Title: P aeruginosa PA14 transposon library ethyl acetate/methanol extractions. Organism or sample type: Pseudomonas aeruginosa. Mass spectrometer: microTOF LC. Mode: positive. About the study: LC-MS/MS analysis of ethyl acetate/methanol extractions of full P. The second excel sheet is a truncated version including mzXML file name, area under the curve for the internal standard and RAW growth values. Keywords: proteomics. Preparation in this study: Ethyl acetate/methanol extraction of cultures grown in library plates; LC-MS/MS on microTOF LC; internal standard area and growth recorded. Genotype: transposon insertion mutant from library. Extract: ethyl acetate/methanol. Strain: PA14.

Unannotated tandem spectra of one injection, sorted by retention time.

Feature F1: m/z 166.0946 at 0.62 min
M/Z:
77.0423 91.0534 93.0718 95.0509 102.0531 103.0561 104.0583 105.0485 120.0827 121.0881
Relative intensity:
0.117 0.163 0.070 0.221 0.082 1.000 0.211 0.098 0.918 0.108

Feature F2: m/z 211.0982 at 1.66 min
M/Z:
83.0573 93.0410 118.0567 138.1243 162.0952 168.0691 169.0750 183.0887 196.0654 197.0744
Relative intensity:
0.136 0.106 0.091 0.113 0.132 0.868 0.268 0.332 1.000 0.140

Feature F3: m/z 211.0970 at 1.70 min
M/Z:
70.0641 93.0473 110.0732 155.1519 168.0681 181.0743 182.0791 183.0920 184.0945 196.0665
Relative intensity:
0.102 0.065 0.225 0.086 1.000 0.080 0.108 0.417 0.067 0.798

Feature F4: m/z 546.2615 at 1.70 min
M/Z:
157.0974 185.0962 187.1129 215.1307 217.0891 235.0935 314.1382 326.1643 332.1459 333.1500
Relative intensity:
0.155 0.297 0.124 0.134 0.073 0.250 0.100 0.081 1.000 0.285

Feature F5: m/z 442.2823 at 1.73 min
M/Z:
70.0648 86.0963 147.0788 185.1643 213.0903 230.1153 231.1138 232.1118 244.1308
Relative intensity:
0.133 0.075 0.054 0.148 0.295 1.000 0.128 0.047 0.137

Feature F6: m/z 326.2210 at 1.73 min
M/Z:
70.0674 84.0829 86.0995 116.0708 184.1493 190.0252 213.1256 214.1290 217.1298 226.1154
Relative intensity:
0.056 0.070 0.295 0.123 0.052 0.062 1.000 0.110 0.046 0.052

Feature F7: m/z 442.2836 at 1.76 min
M/Z:
70.0663 86.0978 133.0613 185.1667 213.0891 230.1149 231.1169 233.0682 244.1296
Relative intensity:
0.081 0.116 0.063 0.130 0.167 1.000 0.195 0.053 0.116

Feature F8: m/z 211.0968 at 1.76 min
M/Z:
168.0688 169.0724 181.0767 182.0807 183.0935 184.0936 196.0632 197.0693
Relative intensity:
1.000 0.128 0.059 0.124 0.431 0.059 0.522 0.189

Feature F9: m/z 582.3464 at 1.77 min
M/Z:
129.1026 167.0776 195.0833 215.1407 216.1432 240.1371 343.2276 344.2394 368.1908 465.2444
Relative intensity:
0.811 0.186 0.293 1.000 0.223 0.439 0.192 0.225 0.414 0.223

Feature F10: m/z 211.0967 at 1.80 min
M/Z:
168.0695 169.0727 181.0770 182.0859 183.0919 184.0928 196.0640 197.0680
Relative intensity:
1.000 0.171 0.051 0.086 0.388 0.073 0.578 0.190

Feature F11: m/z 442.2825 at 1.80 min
M/Z:
70.0666 86.0976 147.0780 173.1265 185.1685 186.1629 213.0898 230.1144 231.1163 244.1312
Relative intensity:
0.069 0.066 0.139 0.163 0.106 0.060 0.217 1.000 0.091 0.292

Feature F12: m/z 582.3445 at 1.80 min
M/Z:
84.0830 129.1022 161.9170 195.0739 215.1464 240.1392 351.1738 368.1808 465.2448 484.2379
Relative intensity:
0.186 1.000 0.140 0.199 0.503 0.236 0.242 0.124 0.149 0.301

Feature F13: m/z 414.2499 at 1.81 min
M/Z:
50.9124 70.0695 116.0778 130.0514 147.0796 169.1413 213.1263 227.0894 244.1290 245.1321
Relative intensity:
0.100 0.098 0.095 0.150 0.414 0.083 0.183 0.085 1.000 0.113

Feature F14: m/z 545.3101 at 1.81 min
M/Z:
119.0864 195.0801 202.1198 203.1107 215.1403 230.1178 231.1144 298.1835 316.1879 331.1636
Relative intensity:
0.180 0.099 0.162 0.136 1.000 0.406 0.167 0.162 0.114 0.182

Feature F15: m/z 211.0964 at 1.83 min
M/Z:
167.0588 168.0698 169.0725 182.0816 183.0931 184.0951 196.0644 197.0682
Relative intensity:
0.076 1.000 0.171 0.046 0.431 0.054 0.391 0.102

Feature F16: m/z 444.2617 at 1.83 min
M/Z:
70.0711 147.0786 173.1313 185.1639 211.1461 227.1027 230.1149 231.1171 244.1298 245.1290
Relative intensity:
0.061 0.306 0.302 0.067 0.050 0.211 0.480 0.088 1.000 0.059

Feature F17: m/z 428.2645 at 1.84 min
M/Z:
86.0966 130.0552 147.0759 157.1319 217.1145 227.1002 233.0693 244.1299 245.1273 314.1716
Relative intensity:
0.196 0.099 0.444 0.192 0.196 0.294 0.113 1.000 0.135 0.208

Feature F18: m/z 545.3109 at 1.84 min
M/Z:
119.0839 199.1161 202.1200 212.1064 213.0860 215.1401 216.1426 230.1138 316.1872 331.1665
Relative intensity:
0.107 0.112 0.212 0.135 0.217 1.000 0.135 0.762 0.220 0.142

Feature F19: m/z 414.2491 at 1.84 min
M/Z:
70.0669 130.0505 143.1192 147.0779 194.1242 213.1256 214.1241 227.1030 244.1299 245.1317
Relative intensity:
0.123 0.403 0.162 0.215 0.088 0.368 0.085 0.285 1.000 0.083

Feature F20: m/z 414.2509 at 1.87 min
M/Z:
70.0664 115.0842 130.0531 143.1195 147.0780 213.1239 227.0963 228.1085 244.1306 245.1353
Relative intensity:
0.121 0.051 0.188 0.249 0.501 0.249 0.115 0.061 1.000 0.099

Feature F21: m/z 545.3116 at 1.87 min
M/Z:
185.0891 213.0928 215.1438 230.1171 244.1226 298.1856 316.1940 331.1682 348.2009 543.2768
Relative intensity:
0.126 0.334 0.957 1.000 0.171 0.140 0.200 0.120 0.146 0.120

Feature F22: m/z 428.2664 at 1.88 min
M/Z:
157.1384 183.1535 185.1503 195.1112 217.1152 227.1014 229.1545 244.1303 245.1329 314.1732
Relative intensity:
0.098 0.125 0.125 0.166 0.209 0.106 0.128 1.000 0.389 0.367

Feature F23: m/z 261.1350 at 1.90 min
M/Z:
91.0544 98.0621 103.0538 107.0513 109.0725 136.0766 153.0698 154.0726 155.0751 233.1277
Relative intensity:
0.104 0.121 0.096 1.000 0.096 0.561 0.099 0.245 0.375 0.172

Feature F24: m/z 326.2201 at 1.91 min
M/Z:
98.0625 147.0359 156.0823 163.0464 172.0416 183.1475 190.0371 213.1246 217.1019 314.1218
Relative intensity:
0.143 0.074 0.078 0.085 0.083 0.205 0.127 1.000 0.071 0.085

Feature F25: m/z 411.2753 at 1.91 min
M/Z:
116.0731 130.0511 143.1177 147.0783 148.0889 171.1486 199.1436 213.1241 214.1287 244.1305
Relative intensity:
0.075 0.078 0.062 0.215 0.061 0.110 0.055 1.000 0.107 0.457

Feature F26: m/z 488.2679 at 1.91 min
M/Z:
147.0755 171.0758 182.0454 217.1309 227.1039 229.1539 244.1297 245.1260 341.1860 342.1886
Relative intensity:
0.204 0.425 0.525 0.249 0.212 1.000 0.399 0.190 0.483 0.246

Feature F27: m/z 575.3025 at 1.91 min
M/Z:
185.0935 199.1024 201.1281 217.1321 226.1164 234.1113 244.1318 245.1282 331.1611 428.2117
Relative intensity:
0.173 0.185 0.190 0.514 0.213 0.142 0.176 0.335 0.645 1.000

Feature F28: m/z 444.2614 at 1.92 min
M/Z:
147.0790 173.1250 183.1516 213.0847 227.1058 230.1138 231.1030 244.1313 245.1281 422.0560
Relative intensity:
0.419 0.262 0.102 0.174 0.224 0.264 0.300 1.000 0.129 0.114

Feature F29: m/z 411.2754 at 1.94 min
M/Z:
70.0694 72.0845 116.0720 171.1515 199.1458 213.1256 214.1277
Relative intensity:
0.123 0.057 0.185 0.112 0.041 1.000 0.059

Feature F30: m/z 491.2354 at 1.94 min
M/Z:
120.0839 171.0810 182.0482 217.1306 229.1563 230.1689 244.1320 245.1296 263.0784 341.1792
Relative intensity:
0.192 0.223 0.410 0.265 1.000 0.117 0.333 0.130 0.112 0.271

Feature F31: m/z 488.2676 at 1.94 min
M/Z:
120.0813 147.0725 171.0820 217.1342 229.1563 240.0987 244.1269 245.1311 341.1811 342.1757
Relative intensity:
0.291 0.286 0.195 0.502 0.926 0.190 1.000 0.365 0.540 0.187

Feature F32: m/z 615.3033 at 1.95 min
M/Z:
129.0973 195.1128 240.1313 247.1116 248.1140 287.1377 337.1807 351.1662 358.1396 369.1747
Relative intensity:
0.056 0.096 0.187 1.000 0.178 0.053 0.056 0.072 0.070 0.115

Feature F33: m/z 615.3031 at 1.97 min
M/Z:
129.1043 209.0939 222.1235 240.1349 247.1113 248.1188 249.1057 286.1463 351.1663 369.1715
Relative intensity:
0.074 0.099 0.061 0.177 1.000 0.092 0.049 0.049 0.166 0.163

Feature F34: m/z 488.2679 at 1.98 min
M/Z:
70.0674 120.0815 129.0731 147.0750 182.0414 217.1315 229.1543 244.1320 245.1155 341.1863
Relative intensity:
0.208 0.538 0.187 0.266 0.229 1.000 0.569 0.988 0.229 0.572

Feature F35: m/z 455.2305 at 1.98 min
M/Z:
70.0641 168.0650 169.1386 193.1129 195.0739 203.1064 211.1353 213.0913 215.1407 235.1072
Relative intensity:
0.112 0.112 0.145 0.130 0.106 0.147 0.109 0.254 1.000 0.109

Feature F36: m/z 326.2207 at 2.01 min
M/Z:
70.0685 86.0986 116.0715 124.1161 172.0401 183.1461 213.1251 214.1317 215.1356 229.1561
Relative intensity:
0.229 0.468 0.305 0.064 0.108 0.194 1.000 0.110 0.084 0.100

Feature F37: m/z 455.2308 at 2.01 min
M/Z:
70.0686 84.0445 167.0776 169.1337 181.0998 195.0757 213.0883 215.1406 216.1425 292.1273
Relative intensity:
0.195 0.075 0.079 0.132 0.099 0.179 0.086 1.000 0.062 0.153

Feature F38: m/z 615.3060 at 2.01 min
M/Z:
70.0640 129.1003 212.0988 222.1219 240.1341 247.1119 286.1339 339.2050 369.1726 386.1643
Relative intensity:
0.163 0.197 0.098 0.102 0.102 1.000 0.168 0.182 0.133 0.137

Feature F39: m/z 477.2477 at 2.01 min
M/Z:
120.0823 150.0574 151.0663 168.0683 210.1239 214.0578 215.1429 229.1551 237.1196 378.1245
Relative intensity:
0.210 0.287 0.172 0.233 0.185 0.175 0.325 1.000 0.312 0.701

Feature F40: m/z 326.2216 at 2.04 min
M/Z:
70.0666 72.0843 84.0477 86.0980 98.0622 116.0715 183.1467 185.1638 213.1246 214.1263
Relative intensity:
0.199 0.111 0.133 0.167 0.098 0.185 0.203 0.130 1.000 0.089

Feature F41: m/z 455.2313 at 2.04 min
M/Z:
84.0430 167.0826 169.1390 183.1470 195.0737 213.0927 215.1403 216.1437 241.0744 245.1098
Relative intensity:
0.166 0.129 0.094 0.070 0.205 0.100 1.000 0.199 0.057 0.066

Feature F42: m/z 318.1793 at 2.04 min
M/Z:
70.0678 84.0828 130.0670 153.0981 181.0990 227.1186 244.1665 255.1191 256.1130 300.1672
Relative intensity:
0.207 0.285 0.231 0.142 0.341 0.433 0.390 0.210 0.183 1.000

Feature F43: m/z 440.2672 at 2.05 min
M/Z:
86.0993 167.0847 171.0766 183.1493 195.0754 196.0596 212.1011 213.0881 229.1556 327.1754
Relative intensity:
0.376 0.199 0.246 0.427 0.290 0.229 1.000 0.523 0.383 0.184

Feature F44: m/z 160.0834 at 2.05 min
M/Z:
77.0385 82.0324 91.0537 105.0532 116.0500 118.0679 132.0500 133.0847 142.0676 158.0630
Relative intensity:
0.815 0.692 0.784 0.738 0.846 0.554 0.631 0.569 1.000 0.646

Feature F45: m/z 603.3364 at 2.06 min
M/Z:
136.0733 147.0780 169.1315 197.1283 227.1008 233.1236 244.1290 245.1360 261.1281 326.1653
Relative intensity:
0.076 0.109 0.092 0.171 0.086 0.107 1.000 0.119 0.101 0.075

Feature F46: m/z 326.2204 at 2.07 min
M/Z:
70.0701 86.0980 116.0745 181.0945 183.1480 208.1031 213.1250 215.1452 229.1598 276.1754
Relative intensity:
0.377 0.501 0.532 0.201 0.550 0.427 1.000 0.224 0.183 0.221

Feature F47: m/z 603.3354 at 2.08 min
M/Z:
136.0791 147.0777 169.1356 197.1326 227.1057 233.1280 244.1308 245.1317 360.1902 407.1908
Relative intensity:
0.101 0.127 0.121 0.205 0.100 0.079 1.000 0.197 0.094 0.128

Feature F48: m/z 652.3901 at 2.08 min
M/Z:
208.1091 217.1195 296.1619 314.1732 315.1754 321.1920 322.1815 339.2037 427.2571 634.3542
Relative intensity:
0.214 0.396 0.100 1.000 0.134 0.105 0.188 0.256 0.139 0.123

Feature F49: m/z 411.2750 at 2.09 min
M/Z:
70.0661 84.0829 116.0708 129.1005 171.1515 210.1151 213.1243 214.1286 215.1398 261.1224
Relative intensity:
0.168 0.060 0.157 0.052 0.147 0.052 1.000 0.095 0.131 0.082

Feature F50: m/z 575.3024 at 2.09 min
M/Z:
183.1128 216.0991 217.1366 226.1201 230.1169 244.1374 245.1276 331.1612 428.2136 429.2157
Relative intensity:
0.141 0.143 0.406 0.279 0.345 0.340 0.358 0.204 1.000 0.247

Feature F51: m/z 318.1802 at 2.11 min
M/Z:
84.0824 120.0811 130.0829 153.1022 181.0989 227.1197 244.1699 255.1159 300.1718 301.1709
Relative intensity:
0.177 0.150 0.131 0.170 0.179 0.487 0.265 0.256 1.000 0.310

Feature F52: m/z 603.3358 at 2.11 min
M/Z:
136.0777 147.0782 169.1352 197.1301 227.1050 244.1316 245.1336 261.1273 360.1919 407.1928
Relative intensity:
0.063 0.117 0.084 0.163 0.062 1.000 0.123 0.064 0.061 0.078

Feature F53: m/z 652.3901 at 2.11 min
M/Z:
208.1098 211.1449 217.1194 226.1208 314.1732 315.1755 321.1951 322.1760 339.2034 634.3580
Relative intensity:
0.122 0.068 0.345 0.115 1.000 0.107 0.104 0.190 0.146 0.084

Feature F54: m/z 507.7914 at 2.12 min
M/Z:
110.0729 208.1095 217.1212 266.1246 314.1724 328.1752 345.1680 346.1514 363.1777 474.2129
Relative intensity:
0.226 0.253 1.000 0.450 0.619 0.226 0.284 0.231 0.377 0.463

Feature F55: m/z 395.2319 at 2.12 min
M/Z:
110.0759 155.0945 176.0751 209.0912 217.1183 227.1112 248.1155 249.0988 266.1251 267.1281
Relative intensity:
0.640 0.486 0.300 0.300 0.577 0.237 0.241 0.711 1.000 0.549

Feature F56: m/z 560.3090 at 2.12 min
M/Z:
86.0971 169.1004 185.0914 203.1030 217.1202 218.1270 231.0975
Relative intensity:
0.049 0.042 0.047 0.167 1.000 0.075 0.418

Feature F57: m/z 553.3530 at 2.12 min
M/Z:
147.0765 183.1523 184.1432 197.1289 211.1447 212.1073 227.1045 229.1574 244.1315 245.1338
Relative intensity:
0.116 0.139 0.073 0.067 0.373 0.072 0.130 0.132 1.000 0.136

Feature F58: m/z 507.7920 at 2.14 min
M/Z:
110.0730 155.0926 217.1176 235.1198 266.1251 314.1736 328.1851 345.1671 363.1750 474.2077
Relative intensity:
0.272 0.186 1.000 0.202 0.347 0.607 0.176 0.343 0.418 0.325

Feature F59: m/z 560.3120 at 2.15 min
M/Z:
140.0742 203.1046 217.1199 218.1234 231.0998 232.1045 245.1161 330.2019
Relative intensity:
0.061 0.291 1.000 0.071 0.539 0.055 0.058 0.049

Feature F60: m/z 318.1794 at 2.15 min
M/Z:
115.0433 120.0816 147.1186 153.1048 181.0953 217.1340 227.1174 244.1673 300.1720 301.1720
Relative intensity:
0.140 0.171 0.118 0.207 0.157 0.263 0.255 0.118 1.000 0.202

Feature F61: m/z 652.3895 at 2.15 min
M/Z:
208.1107 217.1196 226.1179 276.1682 314.1720 315.1765 321.1951 322.1727 339.2045 634.3556
Relative intensity:
0.187 0.428 0.089 0.148 1.000 0.186 0.101 0.128 0.196 0.099

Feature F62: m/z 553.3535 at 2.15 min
M/Z:
147.0811 183.1555 184.1119 211.1437 212.1052 229.1534 244.1313 245.1301 310.2163 553.3513
Relative intensity:
0.103 0.132 0.116 0.441 0.241 0.103 1.000 0.176 0.073 0.070

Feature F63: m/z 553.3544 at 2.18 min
M/Z:
147.0781 183.1487 211.1442 212.1035 227.1026 229.1490 244.1299 245.1289 310.2089 440.2495
Relative intensity:
0.275 0.233 0.347 0.074 0.078 0.074 1.000 0.126 0.062 0.060

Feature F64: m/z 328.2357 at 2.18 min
M/Z:
70.0641 86.0967 146.0327 183.1510 190.0340 208.1057 215.1409 216.1406 229.1560 230.1594
Relative intensity:
0.301 0.116 0.112 0.228 0.166 0.301 1.000 0.194 0.966 0.367

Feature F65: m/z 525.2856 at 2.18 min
M/Z:
130.0511 147.0771 217.1251 227.1076 244.1310 245.1334 314.1716
Relative intensity:
0.057 0.242 0.047 0.046 1.000 0.175 0.089

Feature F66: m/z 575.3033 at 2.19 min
M/Z:
217.1335 226.1195 229.1586 244.1284 245.1303 304.1944 314.1327 331.1584 428.2088 429.2132
Relative intensity:
0.909 0.205 0.169 0.358 0.762 0.212 0.254 0.766 1.000 0.463

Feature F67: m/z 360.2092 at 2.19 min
M/Z:
69.0701 104.0502 116.0639 120.0905 129.1077 229.1563 230.1658 247.1107 277.1510 294.1815
Relative intensity:
0.084 0.090 0.082 0.079 0.095 1.000 0.084 0.095 0.093 0.104

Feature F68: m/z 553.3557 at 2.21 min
M/Z:
147.0777 183.1503 211.1455 227.1037 244.1311 245.1316 310.2119
Relative intensity:
0.142 0.143 0.229 0.078 1.000 0.111 0.049

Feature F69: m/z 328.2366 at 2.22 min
M/Z:
70.0669 86.0969 169.1330 181.1001 183.1496 208.1080 215.1405 216.1463 229.1571 276.1757
Relative intensity:
0.143 0.075 0.132 0.096 0.156 0.061 1.000 0.114 0.257 0.100

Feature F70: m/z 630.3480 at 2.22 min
M/Z:
129.1009 147.0755 227.1021 240.1335 244.1299 245.1332 359.2104 369.1904 387.2059 391.1960
Relative intensity:
0.046 0.096 0.072 0.055 1.000 0.205 0.043 0.109 0.045 0.101

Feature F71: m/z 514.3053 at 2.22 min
M/Z:
155.0817 169.1351 197.1304 229.1582 243.1348 256.1298 284.1230 302.1344 383.1932 415.2168
Relative intensity:
0.409 0.305 0.247 0.142 0.264 0.169 1.000 0.224 0.153 0.807

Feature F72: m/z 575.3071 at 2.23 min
M/Z:
217.1350 226.1177 244.1307 245.1312 326.1760 331.1623 428.2144 429.2095 447.2530 575.3108
Relative intensity:
0.528 0.415 0.306 0.943 0.259 0.498 1.000 0.239 0.289 0.804

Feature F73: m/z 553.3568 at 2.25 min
M/Z:
147.0784 183.1498 211.1456 227.1043 244.1326 245.1341
Relative intensity:
0.108 0.113 0.203 0.055 1.000 0.093

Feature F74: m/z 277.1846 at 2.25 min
M/Z:
70.0673 84.0492 86.0979 130.0519 147.0774 169.1344 183.1485 184.1581 211.1461 264.2005
Relative intensity:
0.444 0.498 0.329 0.243 0.346 0.458 1.000 0.257 0.551 0.213

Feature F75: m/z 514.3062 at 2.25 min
M/Z:
155.0842 169.1332 187.0723 197.1322 243.1322 256.1286 261.1486 284.1257 415.2198 416.2211
Relative intensity:
0.195 0.178 0.237 0.183 0.236 0.138 0.161 0.988 1.000 0.221

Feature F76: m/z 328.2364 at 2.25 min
M/Z:
70.0658 102.0791 146.0251 169.1331 190.0254 208.1151 215.1400 216.1406 229.1516 283.1469
Relative intensity:
0.197 0.109 0.120 0.257 0.109 0.115 1.000 0.178 0.183 0.109

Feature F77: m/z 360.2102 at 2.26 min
M/Z:
110.0733 121.0850 133.0777 166.1045 183.1473 215.0873 217.1324 229.1556 230.1556 263.1422
Relative intensity:
0.112 0.086 0.082 0.086 0.232 0.112 0.196 1.000 0.148 0.146

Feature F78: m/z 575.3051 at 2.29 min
M/Z:
120.0841 198.1262 217.1339 226.1208 234.1123 245.1284 323.1717 331.1661 428.2123 429.2208
Relative intensity:
0.149 0.146 0.645 0.322 0.142 0.575 0.175 0.508 1.000 0.173

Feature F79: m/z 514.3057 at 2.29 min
M/Z:
155.0816 159.0748 187.0737 197.1270 229.1534 243.1379 284.1280 285.1264 415.2226 416.2242
Relative intensity:
0.417 0.244 0.283 0.242 0.277 0.305 0.798 0.189 1.000 0.209

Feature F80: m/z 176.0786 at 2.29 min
M/Z:
90.0472 92.0271 105.0564 118.0709 120.0497 130.0691 158.0614 159.0682 160.0708 174.0914
Relative intensity:
0.070 0.108 0.064 0.076 0.064 0.108 0.068 1.000 0.110 0.076

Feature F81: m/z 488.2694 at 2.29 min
M/Z:
120.0816 147.0784 217.1351 218.1412 244.1315 245.1280 279.1286 341.1834 342.1795 392.1722
Relative intensity:
0.260 0.140 0.710 0.127 0.821 0.411 0.114 1.000 0.166 0.107

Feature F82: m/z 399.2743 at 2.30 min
M/Z:
86.0937 143.1199 174.1266 195.1203 213.1289 229.1542 230.1615 253.1607 302.1504 377.0598
Relative intensity:
0.051 0.138 0.052 0.051 0.042 1.000 0.116 0.040 0.050 0.050

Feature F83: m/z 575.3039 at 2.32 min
M/Z:
120.0855 216.0980 217.1337 226.1208 245.1316 246.1306 279.1399 331.1616 428.2176 429.2158
Relative intensity:
0.158 0.202 0.610 0.310 0.509 0.194 0.173 0.490 1.000 0.325

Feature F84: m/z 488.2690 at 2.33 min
M/Z:
120.0818 147.0773 195.1112 211.1420 217.1365 227.1060 244.1310 245.1309 341.1827 342.1802
Relative intensity:
0.317 0.118 0.122 0.199 0.784 0.156 0.812 0.286 1.000 0.155

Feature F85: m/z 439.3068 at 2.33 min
M/Z:
86.0894 113.1098 183.1517 195.1102 200.1406 211.1435 213.1236 229.1544 234.1213 326.2070
Relative intensity:
0.094 0.101 0.633 0.172 0.140 1.000 0.177 0.453 0.135 0.571

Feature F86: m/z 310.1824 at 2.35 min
M/Z:
70.0675 84.0800 104.0525 120.0818 129.1077 130.0883 147.1136 217.1316 244.1636 300.1734
Relative intensity:
0.190 0.218 0.180 0.163 0.115 0.245 0.420 0.498 1.000 0.188

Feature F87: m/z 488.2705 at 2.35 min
M/Z:
116.0708 120.0821 147.0739 217.1336 218.1388 233.1284 244.1311 245.1250 341.1808 342.1889
Relative intensity:
0.150 0.552 0.310 0.722 0.148 0.233 1.000 0.483 0.726 0.166

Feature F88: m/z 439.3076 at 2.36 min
M/Z:
98.0623 116.0708 183.1511 195.1111 211.1440 212.1490 213.1228 229.1556 324.2248 326.2083
Relative intensity:
0.201 0.169 0.894 0.210 0.961 0.189 0.373 1.000 0.151 0.950

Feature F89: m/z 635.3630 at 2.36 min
M/Z:
195.1139 209.0907 217.1220 229.1481 296.1585 314.1718 315.1682 341.1839 391.2356 427.2534
Relative intensity:
0.061 0.061 0.334 0.067 0.095 1.000 0.147 0.111 0.056 0.097

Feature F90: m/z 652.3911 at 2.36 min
M/Z:
217.1220 314.1700 315.1760 321.2002 322.1834 339.2020 427.2517 436.2578 634.3457 635.3472
Relative intensity:
0.352 1.000 0.163 0.093 0.165 0.166 0.091 0.090 0.184 0.119

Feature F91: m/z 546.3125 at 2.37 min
M/Z:
143.1224 171.1075 229.1611 233.1291 234.1297 261.1272 262.1271 279.1382 376.1853 381.3040
Relative intensity:
0.114 0.102 0.078 1.000 0.162 0.598 0.089 0.169 0.103 0.075

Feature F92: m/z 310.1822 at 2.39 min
M/Z:
70.0662 84.0826 104.0549 120.0819 130.0889 147.1163 217.1350 226.1575 244.1664 300.1728
Relative intensity:
0.317 0.343 0.169 0.359 0.254 0.455 0.570 0.168 1.000 0.202

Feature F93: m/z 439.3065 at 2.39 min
M/Z:
70.0700 86.1015 133.0555 183.1526 184.1522 211.1451 229.1567 326.2061 327.2092 342.1494
Relative intensity:
0.127 0.106 0.077 0.542 0.137 1.000 0.821 0.317 0.140 0.102

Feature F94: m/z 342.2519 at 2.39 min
M/Z:
70.0695 86.0955 156.0822 173.0849 183.1459 229.1555 230.1624 236.1150 242.0282 282.7392
Relative intensity:
0.107 0.111 0.063 0.057 0.116 1.000 0.206 0.059 0.059 0.086

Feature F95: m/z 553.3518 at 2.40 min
M/Z:
167.0847 183.1520 184.1072 211.1409 212.1048 229.1580 244.1388 310.1516 325.1902 440.2453
Relative intensity:
0.154 0.203 0.119 0.115 0.273 1.000 0.110 0.137 0.271 0.141

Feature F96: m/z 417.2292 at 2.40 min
M/Z:
116.0743 127.0906 128.0958 155.0827 156.0844 202.1114 217.1350 244.1654 245.1407 274.1666
Relative intensity:
0.210 0.447 0.169 1.000 0.131 0.199 0.144 0.199 0.131 0.153

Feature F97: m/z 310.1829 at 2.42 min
M/Z:
70.0693 84.0830 104.0553 120.0846 130.0847 147.1125 209.1299 217.1359 244.1668 300.1721
Relative intensity:
0.501 0.313 0.209 0.370 0.195 0.448 0.088 0.416 1.000 0.212

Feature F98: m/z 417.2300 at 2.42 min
M/Z:
70.0691 116.0755 120.0823 127.0878 155.0829 156.0798 217.1350 244.1650 274.1682 302.1538
Relative intensity:
0.104 0.084 0.134 0.315 1.000 0.088 0.126 0.080 0.074 0.105

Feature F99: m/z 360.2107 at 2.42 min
M/Z:
70.0642 120.0809 147.0899 161.0746 181.0988 201.1208 213.1246 217.1349 229.1555 242.0878
Relative intensity:
0.144 0.329 0.098 0.095 0.118 0.149 0.293 0.162 1.000 0.103

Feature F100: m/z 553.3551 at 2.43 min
M/Z:
183.1488 211.1424 212.1034 229.1551 230.1616 267.1337 309.1468 325.1866 326.1677 440.2492
Relative intensity:
0.177 0.351 0.365 1.000 0.121 0.160 0.127 0.199 0.107 0.176

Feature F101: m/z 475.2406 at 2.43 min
M/Z:
153.0698 154.0602 171.0769 219.0788 229.1561 230.1570
Relative intensity:
0.048 0.042 0.243 0.147 1.000 0.071

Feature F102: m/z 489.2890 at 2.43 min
M/Z:
116.0719 136.0784 183.1524 211.1467 233.1307 261.1224 262.1223 263.1378 279.1346 376.1880
Relative intensity:
0.249 0.490 0.652 0.542 1.000 0.828 0.235 0.195 0.377 0.200

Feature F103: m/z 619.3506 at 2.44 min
M/Z:
120.0815 201.1077 217.1426 229.1007 244.1693 245.1714 358.1631 376.1701 391.2377 488.2833
Relative intensity:
0.163 0.184 0.143 0.283 1.000 0.188 0.129 0.322 0.163 0.109

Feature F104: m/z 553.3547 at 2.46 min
M/Z:
70.0685 183.1523 211.1455 212.1059 229.1574 230.1604 309.1502 325.1898 343.2018 440.2498
Relative intensity:
0.113 0.105 0.159 0.414 1.000 0.094 0.200 0.230 0.126 0.175

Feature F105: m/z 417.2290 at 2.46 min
M/Z:
70.0682 116.0721 117.0758 120.0804 127.0888 155.0831 156.0796 229.1493 245.1337 274.1592
Relative intensity:
0.093 0.292 0.059 0.101 0.520 1.000 0.115 0.082 0.098 0.168

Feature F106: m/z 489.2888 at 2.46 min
M/Z:
86.0990 116.0712 136.0758 183.1513 211.1467 233.1313 261.1281 263.1408 279.1364 376.1858
Relative intensity:
0.128 0.234 0.437 0.492 0.911 1.000 0.655 0.152 0.391 0.170

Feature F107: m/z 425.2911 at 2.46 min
M/Z:
72.0846 116.0747 169.1347 183.1501 197.1296 211.1452 215.1419 229.1514 310.2172 312.1922
Relative intensity:
0.077 0.074 0.563 0.461 0.577 1.000 0.287 0.072 0.122 0.125

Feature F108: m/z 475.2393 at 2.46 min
M/Z:
70.0685 133.1073 153.0587 154.0506 171.0763 183.1512 219.0823 229.1568 230.1530 253.1406
Relative intensity:
0.094 0.062 0.062 0.092 0.168 0.062 0.214 1.000 0.126 0.099

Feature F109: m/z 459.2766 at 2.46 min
M/Z:
70.0659 169.1348 197.1274 245.1267 263.1417 264.1410 338.1532 348.1925 360.1942 361.1956
Relative intensity:
0.113 0.289 0.310 0.062 1.000 0.135 0.062 0.067 0.605 0.225

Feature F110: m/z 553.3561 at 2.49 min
M/Z:
183.1494 211.1455 212.1054 229.1566 230.1596 267.1339 309.1461 325.1880 343.1966 440.2501
Relative intensity:
0.129 0.148 0.372 1.000 0.084 0.100 0.169 0.224 0.116 0.149

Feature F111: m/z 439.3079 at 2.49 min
M/Z:
70.0663 86.0988 98.0607 116.0721 183.1506 211.1447 229.1562 230.1561 326.2112 327.2047
Relative intensity:
0.101 0.139 0.046 0.067 0.504 0.472 1.000 0.081 0.826 0.064

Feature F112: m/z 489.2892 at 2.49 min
M/Z:
136.0777 183.1497 211.1450 233.1282 245.1303 246.1304 261.1260 263.1422 279.1371 376.1842
Relative intensity:
0.428 0.546 0.749 1.000 0.681 0.232 0.797 0.277 0.352 0.226

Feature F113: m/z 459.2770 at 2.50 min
M/Z:
70.0668 98.0610 126.0574 169.1339 197.1275 251.1345 263.1402 264.1457 360.1923 361.1950
Relative intensity:
0.123 0.083 0.089 0.527 0.241 0.113 0.954 0.136 1.000 0.195

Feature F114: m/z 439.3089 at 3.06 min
M/Z:
224.0826 225.0721 246.0662 247.0518 260.1653 325.0699 326.0696 327.0686 395.7108 396.2117
Relative intensity:
0.660 0.281 0.246 0.148 0.182 1.000 0.168 0.119 0.291 0.130

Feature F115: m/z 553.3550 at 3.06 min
M/Z:
70.0654 183.1506 184.1495 211.1451 212.1502 229.1564 230.1561 324.2203 342.2346 343.2391
Relative intensity:
0.041 0.167 0.058 0.446 0.065 1.000 0.107 0.059 0.068 0.048

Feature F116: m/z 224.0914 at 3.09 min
M/Z:
152.0523 153.0443 171.0581 179.0613 180.0626 181.0762 196.0854 197.0708 207.0571 208.0601
Relative intensity:
0.112 0.051 0.051 1.000 0.170 0.140 0.078 0.078 0.345 0.126

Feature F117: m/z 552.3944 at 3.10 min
M/Z:
183.1505 211.1450 225.1200 229.1554 230.1522 324.2245 342.2383 346.1939 409.6816 421.2777
Relative intensity:
0.427 0.535 0.071 1.000 0.107 0.229 0.078 0.087 0.065 0.076

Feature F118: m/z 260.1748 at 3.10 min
M/Z:
84.0771 104.0527 147.0722 159.0641 162.0550 175.0614 176.0663 183.0785 188.0775 198.0963
Relative intensity:
0.273 0.238 0.384 0.531 0.231 1.000 0.608 0.350 0.301 0.322
